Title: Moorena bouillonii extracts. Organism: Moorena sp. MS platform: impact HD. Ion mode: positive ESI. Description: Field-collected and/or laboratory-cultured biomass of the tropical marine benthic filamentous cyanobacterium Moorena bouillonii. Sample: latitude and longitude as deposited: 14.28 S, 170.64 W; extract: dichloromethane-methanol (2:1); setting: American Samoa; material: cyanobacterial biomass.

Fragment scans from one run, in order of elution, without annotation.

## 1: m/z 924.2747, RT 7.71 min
1) peak 223.0474 I=199
2) peak 281.0373 I=114
3) peak 284.9977 I=108
4) peak 299.0502 I=289
5) peak 355.0618 I=999
6) peak 356.0624 I=307
7) peak 357.0606 I=154
8) peak 359.0187 I=309
9) peak 371.0925 I=423
10) peak 372.0930 I=160
11) peak 373.0866 I=112
12) peak 429.0835 I=386
13) peak 430.0863 I=135
14) peak 445.1137 I=147

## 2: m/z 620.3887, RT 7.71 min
1) peak 239.0730 I=85
2) peak 331.9456 I=127
3) peak 351.9492 I=81
4) peak 393.9645 I=202
5) peak 413.9706 I=145
6) peak 415.9671 I=137
7) peak 455.9825 I=175
8) peak 457.9785 I=70
9) peak 475.9901 I=200
10) peak 477.9859 I=387
11) peak 540.0040 I=999
12) peak 541.0045 I=126
13) peak 558.0153 I=319
14) peak 620.3874 I=180

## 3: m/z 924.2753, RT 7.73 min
1) peak 223.0479 I=177
2) peak 284.9981 I=150
3) peak 299.0503 I=368
4) peak 355.0624 I=999
5) peak 356.0613 I=382
6) peak 357.0581 I=181
7) peak 359.0194 I=421
8) peak 360.0187 I=111
9) peak 371.0930 I=505
10) peak 372.0963 I=183
11) peak 373.0919 I=117
12) peak 429.0836 I=337
13) peak 430.0829 I=146
14) peak 445.1151 I=157

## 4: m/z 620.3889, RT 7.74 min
1) peak 239.0736 I=96
2) peak 331.9427 I=102
3) peak 366.1802 I=86
4) peak 393.9630 I=235
5) peak 413.9701 I=124
6) peak 415.9664 I=150
7) peak 455.9833 I=195
8) peak 457.9782 I=90
9) peak 475.9896 I=223
10) peak 477.9852 I=339
11) peak 540.0045 I=999
12) peak 541.0071 I=127
13) peak 558.0137 I=325
14) peak 620.3865 I=210

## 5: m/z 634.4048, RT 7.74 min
1) peak 210.1312 I=108
2) peak 225.0578 I=155
3) peak 239.0741 I=329
4) peak 352.1647 I=507
5) peak 353.1672 I=101
6) peak 374.2649 I=59
7) peak 375.2621 I=85
8) peak 479.2715 I=238
9) peak 480.2767 I=134
10) peak 593.2795 I=48
11) peak 631.4815 I=71
12) peak 631.5219 I=97
13) peak 632.5208 I=67
14) peak 634.4048 I=999

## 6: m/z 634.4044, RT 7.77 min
1) peak 210.1335 I=160
2) peak 225.0562 I=113
3) peak 232.1153 I=117
4) peak 239.0744 I=336
5) peak 283.2498 I=105
6) peak 352.1645 I=547
7) peak 353.1681 I=89
8) peak 374.2579 I=167
9) peak 375.2701 I=116
10) peak 479.2690 I=318
11) peak 631.5197 I=96
12) peak 631.5604 I=90
13) peak 632.3906 I=73
14) peak 634.4055 I=999

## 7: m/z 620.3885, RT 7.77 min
1) peak 239.0741 I=106
2) peak 331.9463 I=111
3) peak 351.9513 I=72
4) peak 366.1825 I=83
5) peak 393.9622 I=204
6) peak 413.9705 I=115
7) peak 415.9674 I=122
8) peak 455.9821 I=185
9) peak 475.9896 I=185
10) peak 477.9859 I=347
11) peak 540.0036 I=999
12) peak 541.0021 I=88
13) peak 558.0142 I=299
14) peak 620.3888 I=206

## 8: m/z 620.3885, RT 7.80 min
1) peak 239.0736 I=108
2) peak 331.9442 I=78
3) peak 351.9502 I=70
4) peak 366.1813 I=101
5) peak 393.9647 I=197
6) peak 413.9695 I=99
7) peak 415.9677 I=117
8) peak 455.9823 I=174
9) peak 475.9901 I=182
10) peak 477.9849 I=313
11) peak 540.0038 I=999
12) peak 541.0068 I=121
13) peak 558.0148 I=302
14) peak 620.3881 I=237

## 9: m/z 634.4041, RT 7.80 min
1) peak 210.1297 I=122
2) peak 225.0573 I=126
3) peak 239.0736 I=472
4) peak 283.2489 I=102
5) peak 352.1642 I=619
6) peak 353.1685 I=110
7) peak 357.1979 I=78
8) peak 374.2606 I=114
9) peak 375.2629 I=269
10) peak 479.2696 I=256
11) peak 631.4872 I=96
12) peak 631.5199 I=118
13) peak 632.3853 I=77
14) peak 634.4045 I=999

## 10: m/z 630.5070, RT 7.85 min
1) peak 98.0305 I=45
2) peak 116.0436 I=142
3) peak 121.0750 I=49
4) peak 210.1310 I=31
5) peak 225.0524 I=31
6) peak 239.0731 I=62
7) peak 283.2513 I=37
8) peak 352.1642 I=123
9) peak 374.2582 I=999
10) peak 375.2633 I=217
11) peak 376.2706 I=44
12) peak 479.2658 I=50
13) peak 627.5154 I=54
14) peak 630.5045 I=107

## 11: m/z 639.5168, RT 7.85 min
1) peak 123.0159 I=26
2) peak 181.0656 I=22
3) peak 237.0911 I=18
4) peak 283.2484 I=46
5) peak 353.1700 I=25
6) peak 360.2249 I=19
7) peak 394.3379 I=21
8) peak 395.3488 I=21
9) peak 636.4072 I=29
10) peak 636.5248 I=88
11) peak 637.3479 I=18
12) peak 637.4176 I=22
13) peak 637.4872 I=63
14) peak 639.5175 I=999

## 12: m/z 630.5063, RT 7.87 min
1) peak 98.0305 I=55
2) peak 116.0438 I=144
3) peak 138.0296 I=43
4) peak 181.0635 I=39
5) peak 210.1312 I=33
6) peak 223.0440 I=28
7) peak 225.0589 I=32
8) peak 239.0737 I=107
9) peak 283.2520 I=26
10) peak 352.1632 I=93
11) peak 374.2593 I=999
12) peak 375.2632 I=219
13) peak 479.2667 I=46
14) peak 630.5097 I=96

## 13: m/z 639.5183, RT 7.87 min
1) peak 223.0737 I=28
2) peak 283.2520 I=42
3) peak 353.1778 I=22
4) peak 359.2052 I=35
5) peak 360.2231 I=19
6) peak 383.2470 I=23
7) peak 394.3425 I=54
8) peak 636.3709 I=20
9) peak 636.4096 I=34
10) peak 636.5208 I=156
11) peak 637.3678 I=28
12) peak 637.4077 I=24
13) peak 637.5124 I=73
14) peak 639.5168 I=999

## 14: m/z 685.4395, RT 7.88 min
1) peak 123.0169 I=39
2) peak 137.0318 I=26
3) peak 223.0481 I=27
4) peak 255.1045 I=28
5) peak 311.2874 I=51
6) peak 405.2006 I=29
7) peak 427.2904 I=25
8) peak 547.4646 I=28
9) peak 682.5426 I=90
10) peak 682.5847 I=68
11) peak 683.4117 I=30
12) peak 683.4590 I=31
13) peak 683.5449 I=96
14) peak 685.4376 I=999

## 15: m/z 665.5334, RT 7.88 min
1) peak 163.0520 I=28
2) peak 283.2520 I=55
3) peak 311.2859 I=27
4) peak 495.2666 I=67
5) peak 496.2701 I=41
6) peak 551.3231 I=47
7) peak 552.3254 I=25
8) peak 607.3911 I=34
9) peak 620.3570 I=20
10) peak 650.5484 I=28
11) peak 662.4149 I=89
12) peak 663.4292 I=42
13) peak 663.5233 I=26
14) peak 665.5318 I=999

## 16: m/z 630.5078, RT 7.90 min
1) peak 98.0306 I=34
2) peak 116.0434 I=134
3) peak 210.1328 I=33
4) peak 239.0739 I=71
5) peak 281.2346 I=25
6) peak 352.1618 I=105
7) peak 355.0595 I=31
8) peak 374.2592 I=999
9) peak 375.2618 I=243
10) peak 376.2660 I=31
11) peak 392.2711 I=25
12) peak 479.2697 I=40
13) peak 627.4844 I=28
14) peak 630.5082 I=137

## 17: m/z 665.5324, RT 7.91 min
1) peak 283.2495 I=66
2) peak 311.2830 I=49
3) peak 439.1930 I=39
4) peak 495.2641 I=174
5) peak 496.2623 I=46
6) peak 551.3283 I=111
7) peak 552.3306 I=50
8) peak 607.3938 I=62
9) peak 662.4111 I=113
10) peak 662.5471 I=46
11) peak 663.4227 I=66
12) peak 663.4686 I=62
13) peak 663.5262 I=39
14) peak 665.5332 I=999

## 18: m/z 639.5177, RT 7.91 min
1) peak 123.0165 I=68
2) peak 137.0305 I=46
3) peak 235.1159 I=61
4) peak 283.2515 I=172
5) peak 293.1298 I=65
6) peak 309.1237 I=65
7) peak 353.1664 I=58
8) peak 383.2710 I=51
9) peak 394.3446 I=55
10) peak 636.4049 I=125
11) peak 636.5218 I=618
12) peak 637.3173 I=96
13) peak 637.5212 I=387
14) peak 639.5186 I=999

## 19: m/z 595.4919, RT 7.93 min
1) peak 123.0144 I=13
2) peak 181.0616 I=11
3) peak 193.0672 I=10
4) peak 210.1341 I=69
5) peak 211.1327 I=13
6) peak 224.1510 I=14
7) peak 307.1402 I=11
8) peak 319.1739 I=10
9) peak 323.1364 I=13
10) peak 592.3787 I=10
11) peak 592.4963 I=34
12) peak 593.2871 I=22
13) peak 593.4550 I=122
14) peak 595.4913 I=999

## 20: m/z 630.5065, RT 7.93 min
1) peak 116.0443 I=210
2) peak 121.0764 I=105
3) peak 225.0577 I=118
4) peak 239.0744 I=267
5) peak 281.2348 I=159
6) peak 329.1476 I=112
7) peak 349.1869 I=279
8) peak 352.1674 I=446
9) peak 374.2602 I=999
10) peak 375.2621 I=354
11) peak 479.2702 I=218
12) peak 627.5014 I=156
13) peak 628.4988 I=124
14) peak 630.5055 I=259

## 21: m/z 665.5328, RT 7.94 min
1) peak 311.2837 I=63
2) peak 383.1333 I=83
3) peak 439.1994 I=230
4) peak 440.2027 I=110
5) peak 495.2632 I=722
6) peak 496.2678 I=222
7) peak 551.3254 I=397
8) peak 552.3287 I=185
9) peak 607.3914 I=296
10) peak 608.3933 I=122
11) peak 662.4161 I=92
12) peak 663.4501 I=102
13) peak 663.5186 I=58
14) peak 665.5339 I=999

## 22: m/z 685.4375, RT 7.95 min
1) peak 683.5402 I=9
2) peak 685.4372 I=999

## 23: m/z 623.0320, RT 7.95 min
1) peak 239.0739 I=153
2) peak 366.1795 I=136
3) peak 393.9627 I=205
4) peak 413.9717 I=124
5) peak 415.9668 I=102
6) peak 455.9828 I=155
7) peak 475.9887 I=210
8) peak 477.9860 I=303
9) peak 540.0043 I=765
10) peak 541.0060 I=114
11) peak 558.0154 I=275
12) peak 620.3882 I=173
13) peak 621.5071 I=520
14) peak 623.0322 I=999

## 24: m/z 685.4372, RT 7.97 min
1) peak 685.4368 I=999
2) peak 685.5540 I=7

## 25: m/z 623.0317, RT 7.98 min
1) peak 239.0736 I=115
2) peak 393.9632 I=118
3) peak 413.9736 I=88
4) peak 415.9667 I=94
5) peak 455.9813 I=158
6) peak 475.9897 I=166
7) peak 477.9842 I=305
8) peak 540.0040 I=689
9) peak 541.0074 I=92
10) peak 558.0146 I=236
11) peak 620.3871 I=161
12) peak 621.3887 I=84
13) peak 621.5056 I=520
14) peak 623.0317 I=999

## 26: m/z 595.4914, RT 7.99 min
1) peak 163.0505 I=14
2) peak 193.0662 I=14
3) peak 210.1296 I=60
4) peak 223.0765 I=17
5) peak 224.1485 I=31
6) peak 253.1322 I=15
7) peak 311.3044 I=17
8) peak 365.2371 I=23
9) peak 366.2379 I=14
10) peak 592.5009 I=83
11) peak 593.2906 I=14
12) peak 593.3678 I=15
13) peak 593.4984 I=49
14) peak 595.4915 I=999

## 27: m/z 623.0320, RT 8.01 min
1) peak 239.0755 I=168
2) peak 366.1800 I=99
3) peak 393.9630 I=164
4) peak 413.9697 I=93
5) peak 415.9675 I=104
6) peak 455.9839 I=181
7) peak 475.9908 I=163
8) peak 477.9859 I=308
9) peak 540.0033 I=765
10) peak 541.0080 I=97
11) peak 558.0142 I=238
12) peak 620.3859 I=160
13) peak 621.5057 I=679
14) peak 623.0317 I=999

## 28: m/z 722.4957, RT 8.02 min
1) peak 439.1980 I=29
2) peak 495.2629 I=143
3) peak 496.2679 I=54
4) peak 551.3272 I=152
5) peak 552.3311 I=52
6) peak 607.3910 I=148
7) peak 608.3958 I=59
8) peak 663.4546 I=96
9) peak 664.4575 I=46
10) peak 685.4371 I=999
11) peak 686.4412 I=263

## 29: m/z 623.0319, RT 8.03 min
1) peak 239.0742 I=127
2) peak 331.9450 I=109
3) peak 349.1872 I=89
4) peak 393.9629 I=164
5) peak 415.9677 I=115
6) peak 455.9807 I=158
7) peak 475.9901 I=154
8) peak 477.9850 I=270
9) peak 540.0036 I=792
10) peak 541.0048 I=84
11) peak 558.0158 I=213
12) peak 620.3858 I=191
13) peak 621.5071 I=406
14) peak 623.0318 I=999

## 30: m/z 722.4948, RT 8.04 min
1) peak 439.1971 I=20
2) peak 495.2623 I=135
3) peak 496.2667 I=45
4) peak 551.3267 I=158
5) peak 552.3293 I=46
6) peak 607.3906 I=144
7) peak 608.3936 I=54
8) peak 663.4545 I=83
9) peak 664.4581 I=42
10) peak 685.4367 I=999
11) peak 686.4402 I=242

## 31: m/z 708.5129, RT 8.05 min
1) peak 439.1975 I=193
2) peak 495.2638 I=777
3) peak 496.2667 I=324
4) peak 551.3276 I=999
5) peak 552.3320 I=348
6) peak 607.3907 I=895
7) peak 608.3937 I=383
8) peak 609.3965 I=108
9) peak 663.4534 I=796
10) peak 664.4583 I=290
11) peak 665.4557 I=77
12) peak 687.4703 I=91
13) peak 705.5693 I=149
14) peak 706.5709 I=111

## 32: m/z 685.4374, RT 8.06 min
1) peak 685.4376 I=999

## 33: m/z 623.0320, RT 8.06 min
1) peak 239.0752 I=145
2) peak 331.9448 I=104
3) peak 349.1884 I=148
4) peak 393.9636 I=218
5) peak 413.9682 I=107
6) peak 455.9833 I=181
7) peak 475.9882 I=191
8) peak 477.9857 I=313
9) peak 540.0042 I=815
10) peak 558.0144 I=279
11) peak 620.3885 I=172
12) peak 621.3903 I=93
13) peak 621.5044 I=130
14) peak 623.0317 I=999

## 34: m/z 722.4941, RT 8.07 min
1) peak 439.1993 I=25
2) peak 495.2634 I=140
3) peak 496.2663 I=49
4) peak 551.3264 I=144
5) peak 552.3310 I=64
6) peak 607.3906 I=133
7) peak 608.3945 I=52
8) peak 663.4545 I=77
9) peak 664.4586 I=34
10) peak 685.4368 I=999
11) peak 686.4408 I=250

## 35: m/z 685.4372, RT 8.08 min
1) peak 685.4372 I=999

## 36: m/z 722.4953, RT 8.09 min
1) peak 439.1977 I=25
2) peak 495.2629 I=130
3) peak 496.2652 I=41
4) peak 551.3266 I=147
5) peak 552.3301 I=52
6) peak 607.3906 I=124
7) peak 608.3945 I=48
8) peak 663.4544 I=88
9) peak 664.4587 I=45
10) peak 685.4371 I=999
11) peak 686.4412 I=248

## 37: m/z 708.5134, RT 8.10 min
1) peak 283.2494 I=60
2) peak 439.1997 I=154
3) peak 440.2047 I=55
4) peak 495.2624 I=842
5) peak 496.2669 I=308
6) peak 551.3266 I=999
7) peak 552.3302 I=414
8) peak 607.3911 I=910
9) peak 608.3936 I=409
10) peak 609.4047 I=68
11) peak 663.4542 I=602
12) peak 664.4613 I=248
13) peak 665.4602 I=99
14) peak 705.5682 I=82

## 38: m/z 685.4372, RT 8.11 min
1) peak 685.4370 I=999

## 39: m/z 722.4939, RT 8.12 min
1) peak 439.1992 I=30
2) peak 495.2629 I=136
3) peak 496.2656 I=37
4) peak 551.3262 I=136
5) peak 552.3316 I=40
6) peak 607.3912 I=125
7) peak 608.3936 I=40
8) peak 663.4559 I=75
9) peak 664.4560 I=33
10) peak 685.4366 I=999
11) peak 686.4405 I=258

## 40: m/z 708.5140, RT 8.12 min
1) peak 439.1996 I=165
2) peak 495.2620 I=861
3) peak 496.2656 I=198
4) peak 551.3271 I=999
5) peak 552.3334 I=272
6) peak 553.3341 I=104
7) peak 607.3906 I=921
8) peak 608.3918 I=483
9) peak 609.3980 I=60
10) peak 663.4561 I=624
11) peak 664.4600 I=212
12) peak 665.4607 I=69
13) peak 705.5628 I=183
14) peak 706.5662 I=145

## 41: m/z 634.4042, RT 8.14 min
1) peak 123.0151 I=44
2) peak 156.1157 I=44
3) peak 210.1311 I=183
4) peak 225.0571 I=167
5) peak 232.1174 I=72
6) peak 239.0750 I=415
7) peak 240.0791 I=38
8) peak 352.1634 I=580
9) peak 353.1685 I=93
10) peak 377.2288 I=33
11) peak 479.2702 I=218
12) peak 480.2730 I=47
13) peak 631.5245 I=40
14) peak 634.4039 I=999

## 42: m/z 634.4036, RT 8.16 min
1) peak 156.1160 I=47
2) peak 210.1307 I=107
3) peak 225.0565 I=180
4) peak 232.1159 I=68
5) peak 239.0745 I=384
6) peak 240.0766 I=64
7) peak 329.1464 I=36
8) peak 352.1653 I=558
9) peak 353.1678 I=94
10) peak 479.2688 I=311
11) peak 480.2751 I=33
12) peak 631.5198 I=79
13) peak 632.4424 I=33
14) peak 634.4045 I=999

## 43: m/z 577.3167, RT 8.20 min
1) peak 181.0634 I=38
2) peak 223.0800 I=30
3) peak 224.1469 I=32
4) peak 447.2073 I=26
5) peak 507.2627 I=52
6) peak 535.2673 I=513
7) peak 536.2702 I=242
8) peak 549.3128 I=28
9) peak 574.4564 I=29
10) peak 574.4916 I=37
11) peak 574.5456 I=35
12) peak 575.4100 I=84
13) peak 575.4646 I=77
14) peak 577.3157 I=999

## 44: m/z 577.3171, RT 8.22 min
1) peak 224.1490 I=68
2) peak 250.2400 I=35
3) peak 435.2477 I=36
4) peak 461.2347 I=39
5) peak 507.2725 I=97
6) peak 535.2692 I=767
7) peak 536.2699 I=246
8) peak 537.2756 I=41
9) peak 574.4838 I=57
10) peak 575.3043 I=43
11) peak 575.4139 I=92
12) peak 575.4875 I=52
13) peak 575.5429 I=50
14) peak 577.3159 I=999

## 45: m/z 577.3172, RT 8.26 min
1) peak 224.1541 I=50
2) peak 250.2365 I=66
3) peak 436.2555 I=42
4) peak 447.2187 I=43
5) peak 507.2759 I=67
6) peak 508.2744 I=44
7) peak 535.2671 I=588
8) peak 536.2701 I=279
9) peak 537.2731 I=75
10) peak 574.4662 I=43
11) peak 575.3076 I=62
12) peak 575.4181 I=137
13) peak 575.5063 I=63
14) peak 577.3158 I=999

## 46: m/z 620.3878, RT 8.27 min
1) peak 239.0736 I=410
2) peak 366.1815 I=362
3) peak 393.9647 I=217
4) peak 413.9707 I=122
5) peak 415.9665 I=146
6) peak 455.9818 I=216
7) peak 475.9893 I=179
8) peak 477.9856 I=369
9) peak 479.2711 I=187
10) peak 540.0046 I=999
11) peak 541.0081 I=112
12) peak 558.0146 I=357
13) peak 617.5114 I=140
14) peak 620.3876 I=702

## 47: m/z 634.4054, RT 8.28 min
1) peak 124.9948 I=39
2) peak 210.1313 I=128
3) peak 225.0574 I=94
4) peak 232.1163 I=48
5) peak 239.0737 I=467
6) peak 250.1294 I=36
7) peak 352.1660 I=493
8) peak 353.1664 I=150
9) peak 355.2544 I=33
10) peak 479.2710 I=380
11) peak 480.2690 I=131
12) peak 631.5241 I=93
13) peak 632.5236 I=64
14) peak 634.4042 I=999

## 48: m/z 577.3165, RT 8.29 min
1) peak 224.1476 I=46
2) peak 237.0957 I=45
3) peak 507.2747 I=57
4) peak 534.2635 I=74
5) peak 535.2694 I=664
6) peak 536.2713 I=238
7) peak 537.2794 I=59
8) peak 549.3206 I=43
9) peak 574.4792 I=75
10) peak 575.2955 I=45
11) peak 575.3671 I=39
12) peak 575.4154 I=105
13) peak 575.4729 I=40
14) peak 577.3163 I=999

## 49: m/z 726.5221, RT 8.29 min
1) peak 177.0688 I=23
2) peak 250.1655 I=71
3) peak 372.2448 I=37
4) peak 394.2285 I=30
5) peak 396.2435 I=30
6) peak 412.2386 I=25
7) peak 496.2704 I=42
8) peak 608.3929 I=23
9) peak 664.4586 I=30
10) peak 685.4368 I=547
11) peak 686.4423 I=276
12) peak 687.4416 I=59
13) peak 723.5826 I=40
14) peak 726.5224 I=999

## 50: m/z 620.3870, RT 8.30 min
1) peak 239.0736 I=349
2) peak 331.9446 I=132
3) peak 366.1803 I=401
4) peak 393.9640 I=220
5) peak 413.9716 I=110
6) peak 415.9662 I=148
7) peak 455.9842 I=156
8) peak 475.9899 I=215
9) peak 477.9855 I=420
10) peak 479.2697 I=169
11) peak 540.0038 I=999
12) peak 558.0146 I=298
13) peak 617.5126 I=155
14) peak 620.3876 I=799

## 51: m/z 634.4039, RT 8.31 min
1) peak 193.0681 I=33
2) peak 210.1314 I=80
3) peak 225.0567 I=104
4) peak 232.1150 I=102
5) peak 239.0744 I=372
6) peak 250.1275 I=32
7) peak 352.1631 I=505
8) peak 353.1665 I=84
9) peak 355.2513 I=32
10) peak 479.2683 I=295
11) peak 480.2709 I=37
12) peak 631.5312 I=79
13) peak 632.5319 I=35
14) peak 634.4045 I=999

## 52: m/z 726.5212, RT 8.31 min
1) peak 177.0680 I=15
2) peak 203.0495 I=16
3) peak 250.1628 I=71
4) peak 372.2445 I=23
5) peak 394.2304 I=45
6) peak 396.2450 I=29
7) peak 412.2444 I=32
8) peak 528.4748 I=20
9) peak 664.4581 I=16
10) peak 685.4355 I=527
11) peak 686.4386 I=275
12) peak 687.4438 I=53
13) peak 723.5936 I=26
14) peak 726.5211 I=999

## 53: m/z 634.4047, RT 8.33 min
1) peak 210.1322 I=190
2) peak 225.0589 I=226
3) peak 232.1152 I=100
4) peak 239.0739 I=472
5) peak 240.0748 I=62
6) peak 352.1661 I=635
7) peak 353.1687 I=129
8) peak 355.2537 I=52
9) peak 479.2692 I=307
10) peak 480.2748 I=77
11) peak 631.5343 I=61
12) peak 632.3835 I=39
13) peak 632.5213 I=45
14) peak 634.4029 I=999

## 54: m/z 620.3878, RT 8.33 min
1) peak 239.0742 I=388
2) peak 331.9431 I=163
3) peak 366.1811 I=321
4) peak 393.9638 I=203
5) peak 413.9667 I=116
6) peak 415.9681 I=116
7) peak 455.9860 I=177
8) peak 475.9893 I=231
9) peak 477.9845 I=368
10) peak 479.2693 I=184
11) peak 540.0048 I=999
12) peak 558.0148 I=289
13) peak 617.5137 I=165
14) peak 620.3875 I=868

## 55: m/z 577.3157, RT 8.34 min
1) peak 137.0372 I=26
2) peak 193.0577 I=24
3) peak 224.1490 I=38
4) peak 447.2097 I=27
5) peak 507.2740 I=86
6) peak 533.2629 I=26
7) peak 534.2531 I=26
8) peak 535.2701 I=636
9) peak 536.2712 I=316
10) peak 537.2789 I=50
11) peak 575.3101 I=47
12) peak 575.3720 I=66
13) peak 575.4931 I=36
14) peak 577.3152 I=999

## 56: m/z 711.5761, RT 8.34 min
1) peak 177.0674 I=61
2) peak 221.1013 I=19
3) peak 235.1180 I=16
4) peak 495.2582 I=22
5) peak 496.2670 I=15
6) peak 551.3261 I=18
7) peak 607.3879 I=18
8) peak 641.4872 I=68
9) peak 642.4910 I=39
10) peak 663.4447 I=21
11) peak 708.5933 I=30
12) peak 709.3816 I=15
13) peak 709.5033 I=20
14) peak 711.5757 I=999

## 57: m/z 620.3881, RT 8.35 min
1) peak 224.1492 I=137
2) peak 239.0744 I=547
3) peak 366.1811 I=456
4) peak 393.9630 I=292
5) peak 413.9698 I=146
6) peak 415.9651 I=135
7) peak 455.9863 I=186
8) peak 475.9894 I=306
9) peak 477.9869 I=402
10) peak 479.2688 I=145
11) peak 540.0039 I=999
12) peak 558.0142 I=386
13) peak 617.5060 I=141
14) peak 620.3883 I=702

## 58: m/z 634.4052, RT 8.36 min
1) peak 156.1138 I=35
2) peak 210.1320 I=162
3) peak 225.0564 I=188
4) peak 232.1161 I=100
5) peak 239.0745 I=402
6) peak 240.0759 I=46
7) peak 283.2527 I=37
8) peak 352.1653 I=570
9) peak 353.1703 I=88
10) peak 479.2691 I=289
11) peak 480.2728 I=68
12) peak 631.5169 I=93
13) peak 632.5299 I=47
14) peak 634.4047 I=999

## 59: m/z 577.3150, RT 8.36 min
1) peak 123.0160 I=35
2) peak 223.0793 I=27
3) peak 224.1493 I=31
4) peak 507.2712 I=76
5) peak 534.2590 I=31
6) peak 535.2696 I=640
7) peak 536.2702 I=246
8) peak 537.2747 I=48
9) peak 574.4958 I=45
10) peak 575.3002 I=40
11) peak 575.3725 I=44
12) peak 575.4099 I=37
13) peak 575.4884 I=36
14) peak 577.3165 I=999

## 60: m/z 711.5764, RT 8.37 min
1) peak 123.0156 I=26
2) peak 177.0681 I=36
3) peak 179.0506 I=20
4) peak 181.0617 I=22
5) peak 495.2643 I=23
6) peak 551.3401 I=36
7) peak 607.3886 I=22
8) peak 641.4855 I=82
9) peak 642.4958 I=39
10) peak 665.5397 I=16
11) peak 708.5870 I=35
12) peak 709.3548 I=16
13) peak 709.5697 I=37
14) peak 711.5764 I=999
